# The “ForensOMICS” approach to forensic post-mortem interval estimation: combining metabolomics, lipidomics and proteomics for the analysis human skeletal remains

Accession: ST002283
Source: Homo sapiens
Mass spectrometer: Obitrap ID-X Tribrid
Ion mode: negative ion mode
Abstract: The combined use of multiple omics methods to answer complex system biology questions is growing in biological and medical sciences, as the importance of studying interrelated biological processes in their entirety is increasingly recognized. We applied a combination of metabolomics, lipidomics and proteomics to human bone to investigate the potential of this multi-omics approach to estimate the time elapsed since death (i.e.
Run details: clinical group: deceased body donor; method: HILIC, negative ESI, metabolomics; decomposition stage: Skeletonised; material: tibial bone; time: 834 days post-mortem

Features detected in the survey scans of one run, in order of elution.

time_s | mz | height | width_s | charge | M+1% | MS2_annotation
87 | 416.282 | 2.1e5 | 8 | 1 | 27 |
89 | 378.274 | 2.1e6 | 8 | 1 | 9 |
89 | 658.397 | 2.9e5 | 8 | 1 | 46 |
89 | 403.286 | 2.2e5 | 7 | 1 | 23 |
89 | 616.350 | 2.2e5 | 7 | - | - |
89 | 405.266 | 2.2e5 | 11 | 1 | 26 |
90 | 544.311 | 2.7e5 | 7 | - | - |
93 | 446.261 | 1.3e6 | 8 | - | - |
93 | 412.121 | 6.0e5 | 6 | 1 | 22 |
93 | 489.284 | 5.0e5 | 7 | 1 | 24 |
93 | 726.384 | 2.6e5 | 8 | 1 | 57 |
94 | 517.298 | 5.6e5 | 6 | 1 | 33 |
95 | 445.258 | 4.9e6 | 8 | - | - |
95 | 559.344 | 1.1e6 | 6 | 1 | 35 |
96 | 612.298 | 2.7e5 | 11 | 1 | 37 |
96 | 684.337 | 2.3e5 | 8 | - | - |
96 | 423.164 | 1.8e5 | 6 | 1 | 25 |
97 | 421.297 | 3.2e5 | 5 | 1 | 30 |
97 | 525.302 | 1.9e5 | 6 | - | - |
98 | 695.241 | 2.5e5 | 3 | - | - |
98 | 387.112 | 1.7e5 | 3 | - | - |
98 | 653.325 | 1.7e5 | 6 | - | - |
98 | 495.219 | 1.6e5 | 5 | - | - |
99 | 536.234 | 3.7e5 | 5 | 1 | 37 | C24H34N5O9-
99 | 593.255 | 3.2e5 | 5 | 1 | 34 |
99 | 745.238 | 2.8e5 | 2 | - | - |
99 | 441.158 | 2.0e5 | 3 | - | - |
99 | 368.156 | 1.9e5 | 4 | - | - |
99 | 568.272 | 1.7e5 | 5 | - | - |
99 | 485.235 | 1.7e5 | 6 | - | - |
99 | 538.262 | 1.6e5 | 5 | - | - |
99 | 362.968 | 2.1e6 | 5 | 1 | 8 |
99 | 368.975 | 1.4e6 | 5 | 1 | 10 |
99 | 394.974 | 4.4e5 | 4 | - | - |
99 | 518.223 | 4.3e5 | 5 | 1 | 25 |
99 | 426.197 | 2.8e5 | 5 | - | - |
99 | 467.224 | 2.8e5 | 5 | 1 | 24 |
99 | 412.182 | 2.8e5 | 5 | - | - |
99 | 382.171 | 2.5e5 | 5 | - | - |
99 | 483.219 | 2.4e5 | 4 | - | - |
99 | 511.250 | 2.4e5 | 7 | - | - |
99 | 570.287 | 2.2e5 | 4 | - | - |
99 | 455.224 | 2.2e5 | 5 | - | - |
99 | 469.240 | 2.0e5 | 6 | - | - |
99 | 539.245 | 1.8e5 | 5 | 1 | 52 |
99 | 444.971 | 1.7e5 | 5 | - | - |
99 | 410.166 | 1.7e5 | 6 | - | - |
99 | 598.014 | 1.7e5 | 3 | - | - |
99 | 453.209 | 1.6e5 | 5 | - | - |
100 | 412.964 | 3.7e6 | 5 | 1 | 7 |
100 | 396.187 | 4.6e5 | 5 | - | - |
100 | 373.171 | 4.6e5 | 4 | - | - |
100 | 497.235 | 3.3e5 | 4 | - | - |
100 | 414.197 | 3.2e5 | 5 | - | - |
100 | 499.250 | 2.9e5 | 5 | - | - |
100 | 609.384 | 2.9e5 | 5 | 1 | 54 |
100 | 370.171 | 2.7e5 | 5 | - | - |
100 | 440.213 | 2.6e5 | 6 | - | - |
100 | 582.288 | 2.3e5 | 6 | - | - |
100 | 595.369 | 2.1e5 | 4 | 1 | 40 |
100 | 384.187 | 2.0e5 | 5 | - | - |
100 | 444.208 | 1.9e5 | 4 | 1 | 44 |
100 | 554.292 | 1.9e5 | 5 | - | - |
100 | 452.213 | 1.8e5 | 7 | - | - |
100 | 368.192 | 1.8e5 | 5 | - | - |
100 | 438.197 | 1.7e5 | 6 | - | - |
100 | 483.255 | 1.7e5 | 5 | - | - |
100 | 410.203 | 3.8e5 | 5 | - | - |
100 | 428.213 | 2.3e5 | 5 | - | - |
100 | 442.229 | 2.2e5 | 7 | - | - |
100 | 355.161 | 2.0e5 | 6 | - | - |
100 | 495.255 | 2.0e5 | 10 | - | - |
100 | 539.281 | 1.8e5 | 6 | - | - |
101 | 623.400 | 4.0e5 | 4 | 1 | 38 |
101 | 637.415 | 3.4e5 | 5 | 1 | 47 |
101 | 398.203 | 3.4e5 | 5 | - | - |
101 | 454.229 | 2.5e5 | 6 | - | - |
101 | 382.208 | 2.3e5 | 5 | - | - |
101 | 509.271 | 1.9e5 | 9 | - | - |
101 | 490.229 | 1.8e5 | 6 | - | - |
101 | 418.971 | 1.7e5 | 5 | - | - |
102 | 462.961 | 6.4e5 | 5 | 1 | 10 |
102 | 651.431 | 2.6e5 | 6 | - | - |
102 | 525.266 | 2.3e5 | 6 | - | - |
102 | 497.271 | 2.2e5 | 6 | - | - |
102 | 357.176 | 2.0e5 | 5 | - | - |
102 | 369.176 | 1.9e5 | 8 | - | - |
102 | 481.240 | 1.8e5 | 6 | - | - |
102 | 422.202 | 1.8e5 | 6 | - | - |
102 | 596.303 | 1.7e5 | 7 | - | - |
102 | 456.244 | 1.6e5 | 6 | - | - |
102 | 424.218 | 2.4e5 | 8 | - | - |
102 | 412.218 | 1.9e5 | 8 | - | - |
102 | 371.192 | 1.8e5 | 6 | - | - |
103 | 534.982 | 2.2e5 | 5 | - | - |
103 | 383.192 | 1.7e5 | 5 | - | - |
103 | 476.977 | 1.8e5 | 6 | - | - |
104 | 666.057 | 3.3e6 | 6 | 1 | 48 |
104 | 665.447 | 2.6e5 | 5 | 1 | 33 |
104 | 426.234 | 1.7e5 | 8 | 1 | 19 |
104 | 355.197 | 1.7e5 | 11 | - | - |
105 | 523.253 | 1.8e5 | 9 | - | - |
109 | 384.933 | 5.4e5 | 8 | - | - |
109 | 421.278 | 5.0e5 | 14 | - | - |
109 | 421.224 | 4.2e5 | 6 | 1 | 21 |
109 | 447.141 | 3.4e5 | 6 | 1 | 20 |
109 | 546.270 | 3.4e5 | 8 | 1 | 33 |
109 | 365.139 | 2.8e5 | 5 | - | - |
109 | 515.129 | 2.3e5 | 6 | 1 | 26 |
109 | 513.017 | 2.2e5 | 6 | - | - |
109 | 353.198 | 2.0e5 | 8 | - | - |
109 | 507.259 | 1.9e5 | 6 | - | - |
109 | 583.116 | 1.7e5 | 5 | 1 | 27 |
110 | 379.154 | 8.3e5 | 5 | 1 | 24 |
110 | 592.275 | 7.6e5 | 8 | 1 | 35 |
110 | 588.895 | 2.8e5 | 8 | 1 | 13 |
111 | 452.921 | 4.8e5 | 8 | 1 | 9 |
111 | 520.908 | 4.0e5 | 7 | 1 | 12 |
111 | 553.264 | 2.2e5 | 8 | - | - |
111 | 656.883 | 1.8e5 | 6 | - | - |
114 | 393.170 | 7.5e5 | 8 | 1 | 23 |
114 | 519.280 | 4.6e5 | 9 | 1 | 30 |
114 | 473.275 | 3.8e5 | 9 | 1 | 31 |
114 | 461.157 | 2.8e5 | 9 | 1 | 23 |
115 | 576.280 | 2.2e5 | 5 | 1 | 33 |
115 | 657.457 | 2.2e5 | 5 | 1 | 44 |
115 | 529.144 | 2.0e5 | 9 | 1 | 28 |
115 | 447.062 | 1.8e5 | 8 | 1 | 43 |
116 | 533.296 | 2.2e5 | 6 | 1 | 30 |
118 | 371.064 | 2.3e5 | 7 | - | - |
120 | 489.276 | 8.3e6 | 5 | 1 | 31 |
120 | 407.185 | 3.7e5 | 7 | 1 | 25 |
120 | 537.270 | 1.8e5 | 6 | 1 | 41 |
120 | 367.230 | 1.8e5 | 8 | 1 | 21 |
121 | 639.464 | 2.2e5 | 5 | 1 | 51 |
121 | 571.206 | 1.7e5 | 14 | - | - |
122 | 381.230 | 1.8e5 | 5 | 1 | 22 |
122 | 491.264 | 1.6e5 | 5 | 1 | 40 |
123 | 503.219 | 3.3e5 | 13 | 1 | 24 |
124 | 473.281 | 2.9e6 | 5 | 1 | 31 | C28H42O4P-
124 | 435.232 | 8.6e5 | 12 | - | - |
124 | 773.546 | 5.6e5 | 5 | 1 | 55 |
124 | 619.493 | 2.2e5 | 7 | 1 | 39 |
124 | 381.245 | 1.7e5 | 6 | 1 | 33 |
125 | 503.285 | 5.3e5 | 6 | 1 | 28 |
125 | 457.280 | 5.0e5 | 6 | 1 | 27 |
125 | 757.479 | 2.7e5 | 9 | 1 | 48 |
125 | 367.245 | 3.5e6 | 11 | 1 | 20 |
125 | 357.216 | 2.1e5 | 9 | 1 | 23 |
126 | 621.505 | 2.3e6 | 8 | 1 | 43 | C36H70NaO6-
126 | 363.219 | 7.0e5 | 5 | 1 | 18 |
126 | 399.182 | 4.8e5 | 8 | 1 | 28 |
126 | 599.523 | 6.9e6 | 7 | 1 | 41 | C36H71O6-
126 | 631.531 | 1.5e6 | 11 | 1 | 44 |
126 | 511.304 | 6.9e5 | 7 | 1 | 34 |
126 | 689.492 | 6.6e5 | 8 | 1 | 46 |
126 | 597.508 | 3.3e5 | 9 | 1 | 42 |
126 | 943.751 | 2.5e5 | 5 | 1 | 56 |
126 | 436.235 | 1.9e5 | 12 | - | - |
126 | 355.153 | 1.7e5 | 8 | - | - |
126 | 384.235 | 1.7e5 | 8 | 1 | 21 |
127 | 489.276 | 7.9e6 | 6 | - | - |
127 | 484.308 | 4.9e5 | 12 | 1 | 30 |
127 | 491.282 | 4.6e5 | 5 | - | - |
127 | 598.394 | 3.4e5 | 12 | 1 | 47 |
127 | 429.215 | 2.1e5 | 12 | 1 | 27 |
127 | 481.294 | 1.7e5 | 7 | 1 | 38 |
128 | 745.617 | 4.7e5 | 12 | 1 | 57 |
128 | 703.570 | 3.1e5 | 12 | 1 | 45 |
130 | 419.049 | 2.6e5 | 8 | 1 | 32 |
130 | 373.043 | 1.8e5 | 9 | 1 | 29 |
132 | 536.336 | 2.9e5 | 5 | 1 | 37 |
132 | 553.326 | 1.8e5 | 6 | 1 | 36 |
135 | 521.386 | 4.2e5 | 6 | 1 | 31 |
139 | 553.315 | 4.5e5 | 5 | 1 | 37 |
142 | 391.250 | 3.6e5 | 5 | 1 | 27 |
143 | 669.456 | 3.2e5 | 6 | 1 | 41 |
145 | 701.424 | 2.0e5 | 6 | 1 | 52 |
145 | 540.328 | 1.6e5 | 6 | 1 | 32 |
145 | 447.062 | 1.7e5 | 7 | 1 | 30 |
146 | 403.117 | 1.8e5 | 5 | 1 | 28 |
146 | 763.520 | 1.7e5 | 6 | 1 | 54 |
147 | 437.101 | 1.1e7 | 5 | 1 | 29 |
147 | 779.550 | 3.6e5 | 8 | 1 | 50 |
149 | 777.535 | 2.5e5 | 9 | 1 | 67 |
153 | 417.132 | 4.1e5 | 4 | 1 | 28 |
154 | 416.372 | 2.1e6 | 5 | 1 | 28 |
156 | 549.417 | 1.3e6 | 6 | 1 | 33 |
156 | 581.138 | 3.5e5 | 5 | 1 | 55 |
157 | 477.122 | 2.1e5 | 5 | 1 | 28 |
158 | 708.470 | 2.3e5 | 6 | 1 | 34 |
166 | 368.081 | 2.7e5 | 79 | - | - |
167 | 417.132 | 6.0e5 | 5 | 1 | 25 |
167 | 667.463 | 2.3e5 | 5 | 1 | 38 |
167 | 505.391 | 2.2e6 | 4 | 1 | 30 |
167 | 485.315 | 7.2e5 | 4 | 1 | 34 |
167 | 805.566 | 4.1e5 | 10 | 1 | 53 |
167 | 659.399 | 3.2e5 | 13 | - | - |
167 | 475.341 | 3.1e5 | 5 | 1 | 28 |
167 | 368.245 | 2.5e5 | 9 | - | - |
167 | 495.313 | 2.2e5 | 4 | 1 | 36 |
167 | 617.352 | 1.9e5 | 13 | - | - |
167 | 439.282 | 1.8e5 | 8 | - | - |
168 | 593.476 | 2.0e5 | 9 | 1 | 48 |
168 | 722.485 | 3.7e5 | 5 | 1 | 46 |
168 | 514.891 | 2.0e5 | 8 | - | - |
169 | 465.302 | 3.5e6 | 4 | 1 | 32 |
169 | 384.933 | 3.5e5 | 10 | - | - |
169 | 779.551 | 2.9e5 | 7 | 1 | 47 |
169 | 608.487 | 1.9e5 | 7 | 1 | 36 |
169 | 405.302 | 1.8e5 | 10 | 1 | 29 |
169 | 588.895 | 1.7e5 | 8 | - | - |
170 | 377.271 | 1.4e7 | 7 | 1 | 25 |
170 | 491.357 | 4.4e6 | 15 | 1 | 35 |
170 | 449.310 | 2.2e6 | 16 | 1 | 30 |
170 | 469.284 | 7.9e5 | 5 | 1 | 31 |
170 | 658.397 | 6.4e5 | 13 | - | - |
170 | 511.471 | 6.1e5 | 5 | 1 | 31 | C32H63O4-
170 | 544.311 | 4.9e5 | 7 | 1 | 38 |
170 | 405.266 | 4.5e5 | 6 | 1 | 30 |
170 | 616.350 | 4.0e5 | 14 | - | - |
170 | 511.331 | 3.8e5 | 5 | 1 | 40 |
170 | 452.921 | 3.6e5 | 8 | 1 | 9 |
170 | 691.534 | 2.9e5 | 7 | 1 | 58 |
170 | 378.916 | 2.7e5 | 13 | - | - |
170 | 564.263 | 2.7e5 | 6 | 1 | 33 |
170 | 403.286 | 2.7e5 | 9 | 1 | 24 |
170 | 520.908 | 2.6e5 | 10 | 1 | 13 |
170 | 569.334 | 2.4e5 | 10 | 1 | 43 |
170 | 579.410 | 2.4e5 | 4 | 1 | 38 |
170 | 446.904 | 2.3e5 | 11 | 1 | 13 |
170 | 482.358 | 2.3e5 | 5 | 1 | 33 |
170 | 371.315 | 1.8e5 | 5 | - | - |
170 | 594.393 | 1.7e5 | 6 | 1 | 43 |
170 | 355.156 | 3.2e6 | 7 | 1 | 26 |
170 | 693.478 | 5.7e5 | 7 | 1 | 44 |
170 | 419.318 | 4.8e5 | 11 | 1 | 30 |
170 | 587.505 | 4.2e5 | 5 | 1 | 52 |
170 | 807.581 | 3.6e5 | 9 | 1 | 48 |
170 | 374.130 | 2.6e5 | 6 | 1 | 27 |
171 | 537.487 | 2.2e5 | 4 | 1 | 39 | C34H65O4-
171 | 453.393 | 1.2e6 | 7 | 1 | 31 | C28H53O4-
172 | 367.242 | 1.1e6 | 9 | - | - |
172 | 369.239 | 4.6e5 | 9 | 1 | 19 |
172 | 481.328 | 2.9e5 | 11 | 1 | 33 |
172 | 681.478 | 2.5e5 | 6 | 1 | 40 |
173 | 394.261 | 4.9e5 | 13 | 1 | 23 |
174 | 613.521 | 2.9e5 | 9 | - | - |
175 | 381.172 | 1.0e6 | 6 | 1 | 25 |
175 | 821.597 | 3.4e5 | 11 | 1 | 53 |
177 | 479.408 | 3.0e5 | 8 | 1 | 32 |
177 | 707.494 | 3.0e5 | 6 | 1 | 36 |
179 | 819.582 | 2.5e5 | 9 | 1 | 43 |
180 | 655.156 | 9.5e5 | 5 | 1 | 60 |
181 | 505.424 | 3.2e5 | 7 | 1 | 32 | C32H57O4-
184 | 835.612 | 2.4e5 | 14 | 1 | 55 |
187 | 833.597 | 2.4e5 | 9 | 1 | 47 |
191 | 531.407 | 3.3e5 | 5 | 1 | 34 |
191 | 485.315 | 9.9e5 | 6 | 1 | 32 | C32H41N2O2-
191 | 370.273 | 8.2e5 | 5 | 1 | 25 | C24H36NO2-
191 | 681.478 | 7.1e5 | 6 | 1 | 39 | C36H65N4O8-
191 | 671.449 | 3.8e5 | 5 | 1 | 37 |
191 | 795.455 | 2.5e5 | 6 | 1 | 55 |
191 | 355.320 | 2.3e5 | 17 | 1 | 27 | C22H43O3-
191 | 433.269 | 2.1e5 | 5 | 1 | 27 |
191 | 548.311 | 1.8e5 | 5 | 1 | 34 |
191 | 698.468 | 1.6e5 | 9 | - | - |
193 | 1007.582 | 9.2e5 | 6 | 1 | 66 |
193 | 473.315 | 4.5e5 | 6 | 1 | 34 |
193 | 997.553 | 1.9e5 | 6 | 1 | 69 |
195 | 707.494 | 4.3e5 | 6 | 1 | 41 |
195 | 697.465 | 2.4e5 | 6 | - | - |
195 | 467.408 | 2.0e5 | 16 | 1 | 30 |
196 | 511.331 | 2.7e5 | 12 | 1 | 36 |
196 | 533.422 | 5.8e6 | 6 | 1 | 33 |
196 | 396.289 | 2.6e5 | 11 | - | - |
197 | 685.465 | 1.1e6 | 7 | 1 | 40 |
197 | 809.470 | 7.7e5 | 5 | 1 | 57 |
197 | 601.409 | 2.0e5 | 6 | 1 | 43 |
197 | 734.505 | 1.7e5 | 5 | 1 | 44 |
198 | 763.481 | 3.4e5 | 5 | 1 | 45 |
200 | 695.494 | 2.4e6 | 7 | 1 | 42 | C37H67N4O8-
200 | 588.428 | 2.3e5 | 9 | 1 | 40 |
201 | 483.300 | 1.1e6 | 6 | 1 | 34 |
201 | 467.305 | 3.7e5 | 7 | 1 | 38 |
201 | 354.278 | 2.5e5 | 6 | 1 | 33 |
201 | 835.485 | 2.2e5 | 10 | 1 | 59 |
201 | 1033.597 | 3.9e5 | 15 | 1 | 58 |
201 | 499.331 | 1.7e5 | 10 | - | - |
202 | 616.350 | 2.7e5 | 11 | 1 | 47 |
202 | 503.406 | 2.1e5 | 8 | 1 | 29 |
202 | 521.336 | 2.0e5 | 5 | 1 | 33 |
202 | 544.311 | 1.9e5 | 6 | 1 | 33 |
203 | 481.424 | 3.8e6 | 8 | 1 | 35 | C30H57O4-
203 | 721.509 | 3.6e6 | 5 | 1 | 47 |
203 | 711.480 | 9.4e5 | 5 | 1 | 50 |
203 | 399.346 | 7.1e5 | 7 | 1 | 28 | C24H47O4-
203 | 367.242 | 6.9e5 | 6 | 1 | 19 |
203 | 658.397 | 4.1e5 | 10 | 1 | 55 |
203 | 497.315 | 3.1e5 | 5 | 1 | 33 |
203 | 493.320 | 2.1e5 | 5 | 1 | 34 |
203 | 519.321 | 1.7e5 | 5 | 1 | 32 |
203 | 383.187 | 2.0e6 | 5 | 1 | 26 |
203 | 379.267 | 4.4e5 | 7 | 1 | 21 |
203 | 615.536 | 2.8e5 | 3 | 1 | 36 |
203 | 738.499 | 2.7e5 | 6 | 1 | 50 |
203 | 508.347 | 2.6e5 | 56 | - | - |
203 | 567.533 | 2.0e5 | 3 | 1 | 46 |
203 | 959.774 | 1.7e5 | 3 | 1 | 64 |
204 | 1007.582 | 8.1e5 | 5 | 1 | 68 |
204 | 509.315 | 3.5e5 | 6 | 1 | 44 |
204 | 997.553 | 3.1e5 | 5 | 1 | 73 |
204 | 1024.572 | 2.7e5 | 6 | 1 | 62 |
205 | 615.481 | 2.1e5 | 8 | 1 | 41 |
206 | 709.509 | 3.2e6 | 6 | 1 | 44 |
206 | 699.481 | 7.6e5 | 7 | 1 | 45 |
207 | 372.310 | 1.8e5 | 5 | 1 | 23 |
207 | 823.486 | 5.7e5 | 5 | 1 | 55 |
208 | 777.496 | 2.0e5 | 5 | 1 | 37 |
210 | 729.175 | 7.2e5 | 6 | 1 | 63 |
212 | 735.525 | 1.9e6 | 7 | 1 | 48 |
212 | 590.443 | 7.9e5 | 6 | 1 | 35 | C32H64NO6S-
212 | 725.496 | 8.2e5 | 7 | 1 | 53 |
213 | 849.501 | 6.7e5 | 7 | 1 | 62 |
213 | 752.515 | 3.6e5 | 7 | 1 | 48 |
213 | 803.512 | 2.9e5 | 6 | 1 | 45 |
213 | 507.440 | 2.7e5 | 9 | 1 | 40 |
214 | 369.336 | 1.7e5 | 20 | 1 | 26 |
215 | 427.232 | 2.3e6 | 6 | 1 | 31 |
215 | 417.203 | 4.7e5 | 6 | 1 | 27 |
217 | 634.470 | 9.7e5 | 7 | 1 | 40 |
221 | 961.600 | 3.0e5 | 6 | 1 | 59 |
225 | 354.278 | 1.8e6 | 5 | 1 | 27 | C24H36NO-
225 | 574.448 | 1.7e5 | 6 | 1 | 27 |
226 | 1021.598 | 1.7e5 | 10 | 1 | 62 |
226 | 1025.605 | 2.5e5 | 6 | 1 | 66 |
229 | 380.294 | 6.0e5 | 6 | 1 | 31 |
229 | 723.525 | 2.4e5 | 7 | 1 | 47 |
229 | 713.492 | 1.8e5 | 6 | 1 | 33 |
229 | 696.497 | 3.9e5 | 6 | - | - |
229 | 629.497 | 3.2e5 | 7 | 1 | 41 |
230 | 712.483 | 2.5e5 | 6 | - | - |
231 | 695.494 | 9.6e5 | 6 | - | - |
231 | 685.465 | 4.9e5 | 6 | 1 | 47 |
231 | 809.470 | 3.9e5 | 6 | 1 | 57 |
231 | 763.481 | 1.7e5 | 6 | 1 | 45 |
231 | 618.474 | 5.9e5 | 11 | 1 | 41 | C34H68NO6S-
233 | 824.488 | 2.2e5 | 6 | 1 | 40 |
234 | 368.258 | 1.7e6 | 6 | 1 | 26 |
234 | 709.509 | 1.1e6 | 7 | 1 | 41 |
234 | 699.480 | 6.2e5 | 7 | 1 | 42 |
234 | 398.304 | 5.3e5 | 6 | 1 | 25 |
234 | 823.486 | 4.1e5 | 6 | - | - |
234 | 513.346 | 3.6e5 | 7 | 1 | 35 |
234 | 648.485 | 1.9e5 | 7 | - | - |
234 | 777.496 | 1.8e5 | 6 | 1 | 49 |
235 | 726.499 | 4.6e5 | 8 | - | - |
235 | 431.253 | 2.0e5 | 5 | 1 | 23 |
235 | 803.512 | 1.9e5 | 7 | 1 | 43 |
236 | 383.351 | 9.7e5 | 16 | 1 | 26 | C24H47O3-
236 | 849.501 | 4.2e5 | 7 | - | - |
236 | 1039.621 | 3.3e5 | 7 | 1 | 62 |
237 | 1035.613 | 2.6e6 | 6 | 1 | 67 |
237 | 735.525 | 1.4e6 | 7 | 1 | 42 |
237 | 752.515 | 2.9e5 | 6 | 1 | 45 |
237 | 989.606 | 2.2e5 | 6 | 1 | 63 |
237 | 725.496 | 7.7e5 | 7 | - | - |
237 | 1025.584 | 5.9e5 | 5 | 1 | 65 |
237 | 1052.604 | 3.5e5 | 6 | 1 | 78 |
237 | 727.496 | 3.1e5 | 7 | - | - |
237 | 501.347 | 2.7e5 | 5 | 1 | 40 |
237 | 850.504 | 2.5e5 | 7 | 1 | 32 |
237 | 1103.600 | 1.7e5 | 6 | 1 | 79 |
237 | 1049.649 | 1.7e5 | 6 | 1 | 65 |
237 | 1149.591 | 1.6e5 | 5 | 1 | 75 |
238 | 1061.629 | 5.5e5 | 6 | 1 | 65 |
239 | 394.273 | 4.7e5 | 7 | 1 | 30 |
243 | 713.496 | 2.2e6 | 7 | 1 | 45 |
244 | 723.525 | 3.9e6 | 6 | 1 | 44 |
244 | 837.501 | 1.6e6 | 6 | 1 | 59 |
244 | 791.512 | 7.0e5 | 6 | 1 | 45 |
244 | 762.535 | 3.5e5 | 7 | 1 | 52 |
245 | 561.453 | 2.8e5 | 6 | 1 | 40 |
245 | 511.331 | 2.9e5 | 6 | 1 | 35 |
247 | 749.540 | 4.5e6 | 9 | 1 | 47 |
247 | 739.512 | 2.6e6 | 8 | 1 | 60 |
247 | 863.517 | 1.6e6 | 8 | 1 | 63 |
247 | 766.531 | 9.9e5 | 9 | 1 | 44 |
247 | 817.528 | 7.5e5 | 9 | 1 | 49 |
247 | 788.551 | 4.0e5 | 8 | 1 | 49 |
250 | 703.533 | 1.8e5 | 10 | - | - |
251 | 1021.687 | 3.5e5 | 7 | 1 | 67 |
251 | 1011.659 | 2.0e5 | 7 | 1 | 76 |
251 | 1049.629 | 4.2e5 | 7 | 1 | 67 |
252 | 1035.613 | 1.7e6 | 6 | 1 | 65 |
252 | 1025.584 | 3.6e5 | 6 | 1 | 65 |
252 | 1052.603 | 2.0e5 | 6 | 1 | 56 |
253 | 439.413 | 2.4e5 | 6 | 1 | 34 |
254 | 803.194 | 4.6e5 | 6 | 1 | 75 |
254 | 1061.629 | 3.0e5 | 6 | 1 | 64 |
